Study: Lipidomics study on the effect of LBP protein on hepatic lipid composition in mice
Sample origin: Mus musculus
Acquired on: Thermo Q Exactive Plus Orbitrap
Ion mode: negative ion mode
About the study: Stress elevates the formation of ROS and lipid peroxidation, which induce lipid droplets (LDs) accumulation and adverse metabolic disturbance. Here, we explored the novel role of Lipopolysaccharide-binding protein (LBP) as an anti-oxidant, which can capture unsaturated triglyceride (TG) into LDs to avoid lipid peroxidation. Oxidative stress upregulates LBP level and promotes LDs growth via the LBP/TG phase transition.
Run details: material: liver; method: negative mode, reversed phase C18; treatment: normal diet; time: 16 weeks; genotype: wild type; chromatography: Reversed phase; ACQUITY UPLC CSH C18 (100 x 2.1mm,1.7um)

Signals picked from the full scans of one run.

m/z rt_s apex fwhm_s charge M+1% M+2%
271.153 88 3.5e4 6 - - -
386.235 89 7.6e4 15 - - -
282.048 89 5.5e4 19 - - -
414.955 89 5.1e4 19 - - -
346.967 89 4.6e4 15 - - -
606.838 89 4.1e4 16 - - -
207.101 89 4.1e4 12 - - -
387.237 89 4.1e4 9 - - -
522.877 91 6.0e4 16 - - -
520.265 91 5.8e4 14 - - -
498.915 91 5.2e4 20 - - -
566.247 91 5.0e4 11 - - -
582.876 91 4.0e4 11 - - -
528.893 92 3.6e4 15 - - -
696.288 93 1.9e5 12 1 24 -
656.352 93 1.2e5 9 1 51 -
602.299 93 7.4e4 9 - - -
203.018 93 3.8e4 15 - - -
324.252 93 3.6e4 11 - - -
680.313 95 1.5e5 11 1 46 -
474.259 95 8.2e4 12 - - -
552.306 95 7.2e4 9 - - -
253.179 95 7.1e4 16 - - -
570.278 95 6.5e4 8 - - -
244.024 95 6.4e4 43 - - -
226.994 95 4.9e4 29 - - -
203.058 95 4.8e4 11 - - -
233.991 95 4.6e4 11 - - -
255.122 95 4.5e4 19 - - -
215.163 95 4.1e4 13 - - -
512.296 96 2.0e5 12 1 27 -
608.236 96 1.7e5 11 - - -
410.863 96 1.2e5 28 - - -
214.998 96 9.6e4 23 - - -
302.942 96 9.5e4 32 - - -
203.012 96 6.0e4 23 - - -
213.013 96 4.9e4 24 - - -
672.288 97 2.3e5 12 1 35 19
266.074 97 1.8e5 55 - - -
578.299 97 1.1e5 11 - - -
370.928 97 8.6e4 38 - - -
546.279 97 8.1e4 9 - - -
478.291 97 7.1e4 5 - - -
223.006 97 6.3e4 36 - - -
764.275 97 5.6e4 11 - - -
676.223 97 5.2e4 11 - - -
201.031 97 4.5e4 20 - - -
592.263 99 2.1e5 12 - - -
632.353 99 1.8e5 12 1 34 -
528.306 99 1.5e5 11 - - -
552.270 99 1.4e5 11 - - -
306.074 99 1.4e5 63 - - -
732.247 99 1.0e5 9 - - -
606.299 99 1.0e5 12 - - -
784.262 99 9.9e4 13 - - -
478.850 99 6.8e4 38 - - -
628.262 99 6.7e4 13 - - -
340.123 99 6.6e4 27 - - -
434.234 99 6.5e4 12 - - -
756.249 99 6.5e4 8 - - -
724.301 99 5.9e4 11 - - -
251.987 99 5.7e4 42 - - -
291.158 99 5.1e4 11 - - -
289.164 99 4.5e4 12 - - -
716.275 100 2.0e5 12 1 36 48
652.223 100 1.3e5 12 - - -
301.542 100 1.3e5 12 - - -
740.275 100 1.3e5 12 1 42 -
638.259 100 1.3e5 9 - - -
386.128 100 1.2e5 21 - - -
616.288 100 9.8e4 9 - - -
692.314 100 9.8e4 9 - - -
227.091 100 9.0e4 18 - - -
229.106 100 7.9e4 81 - - -
800.235 100 7.6e4 12 - - -
421.296 100 6.5e4 13 - - -
219.984 100 5.9e4 50 - - -
716.310 100 5.3e4 8 - - -
281.174 100 5.2e4 28 - - -
215.986 100 5.1e4 43 - - -
241.179 100 4.9e4 20 - - -
660.249 100 4.8e4 8 - - -
460.164 100 4.7e4 23 - - -
270.990 100 4.3e4 15 - - -
299.221 100 4.0e4 19 - - -
362.235 101 1.0e5 13 - - -
630.232 101 8.4e4 8 - - -
760.300 101 8.0e4 13 - - -
518.247 101 7.9e4 11 - - -
639.272 101 6.7e4 13 - - -
293.210 101 5.0e4 36 - - -
808.262 101 4.6e4 11 - - -
263.075 101 4.6e4 19 - - -
223.096 101 4.2e4 27 - - -
694.284 103 1.4e5 13 - - -
676.341 103 1.3e5 7 - - -
657.317 103 1.3e5 15 - - -
612.289 103 9.1e4 9 - - -
558.233 103 8.3e4 9 - - -
208.952 103 7.8e4 42 - - -
416.924 103 7.8e4 15 - - -
698.218 103 6.3e4 9 - - -
720.210 103 6.3e4 11 - - -
622.281 103 6.3e4 17 - - -
1019.605 103 5.7e4 8 - - -
215.163 103 5.7e4 14 - - -
710.256 103 5.5e4 9 - - -
229.013 103 4.0e4 40 - - -
496.265 104 2.3e5 14 - - -
700.301 104 1.7e5 13 1 38 -
636.250 104 1.0e5 11 - - -
1083.657 104 9.2e4 9 - - -
330.994 104 8.5e4 39 - - -
560.235 104 8.3e4 12 - - -
279.087 104 6.0e4 27 - - -
444.933 104 4.9e4 18 - - -
528.269 105 1.2e5 11 - - -
219.085 105 7.1e4 28 - - -
343.005 105 6.5e4 25 - - -
256.057 105 6.2e4 20 - - -
778.245 105 6.1e4 9 - - -
203.091 105 4.5e4 70 - - -
289.052 105 4.1e4 30 - - -
526.312 107 2.3e5 11 1 29 -
204.992 107 8.6e4 42 - - -
527.294 107 4.2e4 19 - - -
263.007 108 1.7e5 40 - - -
388.250 108 1.1e5 9 - - -
275.018 108 9.6e4 67 - - -
326.268 108 8.6e4 9 - - -
497.269 108 6.5e4 11 - - -
665.287 108 5.8e4 5 - - -
612.250 108 5.0e4 12 - - -
248.007 108 4.9e4 32 - - -
522.280 109 1.1e5 12 - - -
376.945 109 8.0e4 19 - - -
658.330 109 6.6e4 13 - - -
506.902 109 5.9e4 16 - - -
253.963 109 5.5e4 35 - - -
292.043 109 5.2e4 9 - - -
504.270 109 4.9e4 11 - - -
582.268 109 4.4e4 13 - - -
445.070 109 4.1e4 13 - - -
279.037 111 1.4e5 27 - - -
292.985 111 1.2e5 97 - - -
281.034 111 7.4e4 35 - - -
525.362 111 7.1e4 8 - - -
270.990 111 5.5e4 15 - - -
367.904 111 3.8e4 12 - - -
333.133 111 3.6e4 8 - - -
552.327 112 1.6e5 12 1 40 -
404.102 112 7.4e4 28 - - -
216.034 112 7.3e4 62 - - -
307.189 112 5.8e4 36 - - -
370.972 112 5.7e4 13 - - -
249.148 112 5.4e4 16 - - -
318.735 113 2.6e5 16 - - -
306.966 113 7.6e4 32 - - -
203.019 113 4.4e4 16 - - -
297.983 113 3.8e4 8 - - -
376.099 113 3.6e4 11 - - -
502.291 115 2.4e5 15 1 31 -
238.917 115 8.8e4 26 - - -
202.976 115 3.6e4 9 - - -
438.915 116 9.8e4 44 - - -
524.846 116 4.4e4 13 - - -
400.907 116 3.7e4 12 - - -
254.915 117 5.6e4 20 - - -
255.195 117 3.6e4 16 - - -
243.956 119 4.0e4 13 - - -
585.301 120 1.1e5 12 - - -
554.285 120 8.9e4 11 - - -
462.876 120 6.4e4 27 - - -
616.358 120 6.4e4 7 - - -
464.275 120 5.6e4 13 - - -
243.195 120 5.4e4 5 - - -
299.917 120 4.7e4 16 - - -
253.143 120 3.9e4 12 - - -
714.311 121 8.9e4 10 - - -
211.096 121 7.4e4 32 - - -
622.234 121 5.9e4 11 - - -
318.905 121 5.8e4 27 - - -
233.945 121 4.7e4 16 - - -
207.974 121 4.0e4 11 - - -
232.929 121 3.6e4 14 - - -
540.365 123 2.0e5 11 - - -
216.005 123 1.7e5 335 - - -
500.364 123 1.6e5 8 - - -
686.256 123 1.6e5 11 1 43 -
640.391 123 1.4e5 8 - - -
822.231 123 1.3e5 12 - - -
708.241 123 1.2e5 13 - - -
295.082 123 1.2e5 54 - - -
327.215 123 1.1e5 127 - - -
782.297 123 1.0e5 15 - - -
267.195 123 9.8e4 26 - - -
685.249 123 9.8e4 10 - - -
874.246 123 8.0e4 12 - - -
594.339 123 7.2e4 15 - - -
443.298 123 7.1e4 9 - - -
241.024 123 6.5e4 54 - - -
316.034 123 4.6e4 30 - - -
313.200 123 4.1e4 23 - - -
760.262 124 2.4e5 12 1 38 -
744.289 124 2.3e5 13 1 73 -
806.258 124 1.9e5 11 - - -
1103.644 124 1.9e5 7 1 69 -
754.244 124 1.8e5 13 - - -
666.272 124 1.6e5 12 - - -
557.317 124 1.5e5 12 - - -
660.277 124 1.5e5 11 - - -
682.254 124 1.5e5 10 - - -
641.375 124 1.3e5 12 - - -
621.397 124 1.2e5 16 - - -
624.348 124 1.1e5 8 - - -
736.301 124 1.1e5 11 - - -
654.307 124 1.0e5 14 - - -
619.336 124 9.7e4 11 - - -
828.249 124 9.3e4 16 - - -
1171.629 124 8.2e4 7 - - -
804.288 124 7.4e4 9 - - -
649.391 124 6.8e4 16 - - -
379.266 124 6.7e4 10 - - -
668.271 124 6.4e4 12 - - -
215.064 124 6.3e4 19 - - -
205.050 124 5.9e4 8 - - -
818.221 124 5.7e4 8 - - -
638.364 126 1.7e5 13 - - -
720.327 126 1.7e5 11 - - -
229.950 126 1.0e5 12 - - -
750.235 126 8.9e4 15 - - -
812.276 126 8.1e4 13 - - -
788.314 126 7.9e4 12 - - -
640.251 126 7.9e4 11 - - -
882.441 126 5.6e4 10 - - -
610.369 127 1.7e5 18 1 39 -
650.304 127 1.5e5 16 - - -
556.314 127 1.5e5 19 - - -
301.545 127 1.3e5 10 - - -
540.097 127 7.7e4 11 - - -
890.218 127 7.4e4 8 - - -
329.231 127 6.5e4 90 - - -
215.985 127 5.9e4 11 - - -
241.179 127 5.6e4 34 - - -
486.349 127 5.3e4 27 - - -
506.321 128 2.2e5 13 - - -
255.231 128 2.1e5 51 - - -
1061.672 128 1.8e5 10 1 55 -
947.606 128 1.6e5 12 1 62 -
632.338 128 1.5e5 8 - - -
377.270 128 9.4e4 20 - - -
528.306 128 9.0e4 8 - - -
734.258 128 8.3e4 15 - - -
228.975 128 6.3e4 62 - - -
272.229 128 5.7e4 35 - - -
728.242 128 5.2e4 8 - - -
220.024 128 4.7e4 13 - - -
536.236 130 2.0e5 11 - - -
564.288 130 1.4e5 9 - - -
696.299 130 1.4e5 16 - - -
604.224 130 1.1e5 5 - - -
718.290 130 1.1e5 8 - - -
558.312 130 1.0e5 11 - - -
618.304 130 6.8e4 11 - - -
312.224 130 6.2e4 70 - - -
245.101 130 4.3e4 28 - - -
702.316 131 2.3e5 13 1 34 -
582.233 131 1.9e5 11 - - -
650.220 131 1.1e5 9 - - -
510.234 131 9.0e4 8 - - -
457.314 131 8.6e4 28 - - -
764.288 131 7.6e4 12 - - -
552.199 131 7.5e4 8 - - -
269.174 131 6.9e4 12 - - -
324.252 131 6.6e4 17 - - -
299.184 131 6.4e4 24 - - -
328.056 131 6.2e4 42 - - -
718.207 131 5.9e4 9 - - -
341.267 131 5.1e4 51 - - -
297.169 131 4.6e4 22 - - -
656.237 132 9.9e4 11 - - -
296.229 132 5.9e4 12 - - -
973.621 134 7.6e4 9 - - -
214.950 134 5.8e4 32 - - -
201.148 134 5.4e4 17 - - -
222.048 135 1.3e5 75 - - -
683.277 135 1.0e5 9 - - -
562.252 135 9.5e4 12 - - -
254.974 135 7.6e4 24 - - -
229.996 135 7.2e4 73 - - -
484.912 135 6.7e4 62 - - -
277.971 135 6.6e4 7 - - -
578.219 135 5.4e4 18 - - -
409.093 135 5.0e4 16 - - -
293.210 135 4.7e4 15 - - -
306.966 135 4.4e4 46 - - -
273.133 135 4.1e4 13 - - -
523.086 135 3.7e4 27 - - -
797.261 136 1.2e5 8 - - -
608.249 136 1.1e5 12 1 40 -
506.286 136 1.0e5 11 - - -
469.018 136 1.0e5 81 - - -
751.264 136 9.9e4 11 - - -
630.239 136 7.8e4 11 - - -
699.240 136 7.4e4 13 - - -
343.005 136 6.5e4 38 - - -
598.241 136 4.9e4 9 - - -
887.236 136 4.0e4 11 - - -
729.274 138 1.6e5 12 1 31 -
592.359 138 1.6e5 13 1 38 -
803.279 138 1.2e5 11 - - -
676.235 138 8.8e4 12 - - -
698.229 138 7.2e4 18 - - -
657.275 138 7.2e4 12 - - -
281.034 138 6.7e4 28 - - -
719.265 138 6.3e4 12 - - -
323.976 138 6.2e4 22 - - -
767.227 138 5.9e4 9 - - -
744.223 138 4.7e4 8 - - -
590.304 138 4.5e4 8 - - -
697.284 138 3.7e4 10 - - -
735.291 139 2.2e5 12 - - -
301.539 139 8.9e4 26 - - -
404.102 139 8.3e4 21 - - -
819.250 139 6.3e4 9 - - -
370.972 139 5.0e4 19 - - -
215.986 139 4.6e4 17 - - -
281.210 139 3.8e4 15 - - -
614.265 140 1.9e5 13 1 29 -
228.797 140 1.2e5 58 - - -
416.925 140 6.3e4 53 - - -
253.179 140 4.0e4 37 - - -
664.416 142 2.0e5 13 1 49 -
348.938 142 8.4e4 85 - - -
697.353 142 7.2e4 16 - - -
698.421 142 6.6e4 7 - - -
253.106 142 4.6e4 7 - - -
386.892 142 4.4e4 76 - - -
283.226 142 3.6e4 31 - - -
422.942 143 1.4e5 124 - - -
386.128 144 7.1e4 22 - - -
511.301 144 6.4e4 11 - - -
476.275 144 4.1e4 11 - - -
316.873 144 4.0e4 30 - - -
526.348 146 1.7e5 11 1 55 -
443.299 146 8.9e4 17 - - -
622.331 146 5.8e4 11 - - -
214.992 146 4.1e4 30 - - -
513.340 146 3.7e4 32 - - -
354.299 148 7.2e4 11 - - -
504.306 148 5.7e4 15 - - -
655.418 148 5.4e4 11 - - -
436.280 150 8.8e4 11 - - -
552.364 151 1.1e5 12 1 31 -
540.819 152 4.2e4 28 - - -
466.291 154 2.0e5 12 1 21 -
312.252 154 4.4e4 11 - - -
478.849 154 3.9e4 31 - - -
215.024 156 4.7e4 7 - - -
762.413 158 8.3e4 13 - - -
360.972 159 7.4e4 162 - - -
301.544 159 4.3e4 10 - - -
412.913 159 3.7e4 27 - - -
233.991 161 3.9e4 26 - - -
214.998 162 9.6e4 35 - - -
613.333 162 7.2e4 10 - - -
318.905 162 4.1e4 57 - - -
354.955 163 1.5e5 128 - - -
297.984 163 5.9e4 20 - - -
614.825 163 3.7e4 14 - - -
452.860 163 3.6e4 11 - - -
520.907 165 4.2e4 16 - - -
579.300 167 6.1e4 10 - - -
720.441 167 5.8e4 19 - - -
636.383 169 5.7e4 11 1 56 -
514.383 169 4.4e4 9 - - -
487.364 169 4.4e4 11 - - -
324.922 170 6.0e4 54 - - -
326.268 170 5.7e4 12 - - -
497.393 171 7.6e4 13 - - -
214.950 171 4.9e4 95 - - -
660.821 171 3.9e4 26 - - -
642.358 171 3.7e4 5 - - -
694.304 173 1.0e5 11 - - -
782.273 173 6.9e4 9 - - -
680.371 173 6.6e4 11 - - -
856.279 173 5.8e4 12 - - -
878.315 173 3.5e4 9 - - -
558.329 174 2.6e5 11 1 29 29
766.303 174 2.0e5 12 1 41 -
620.320 174 1.3e5 12 1 30 -
1091.717 174 7.1e4 9 - - -
778.272 174 5.1e4 12 - - -
682.338 174 4.8e4 9 - - -
215.163 174 4.4e4 53 - - -
238.013 174 4.2e4 42 - - -
772.319 175 2.2e5 11 1 38 -
626.317 175 1.6e5 13 1 30 38
720.306 175 1.0e5 11 1 50 -
840.306 175 9.6e4 12 - - -
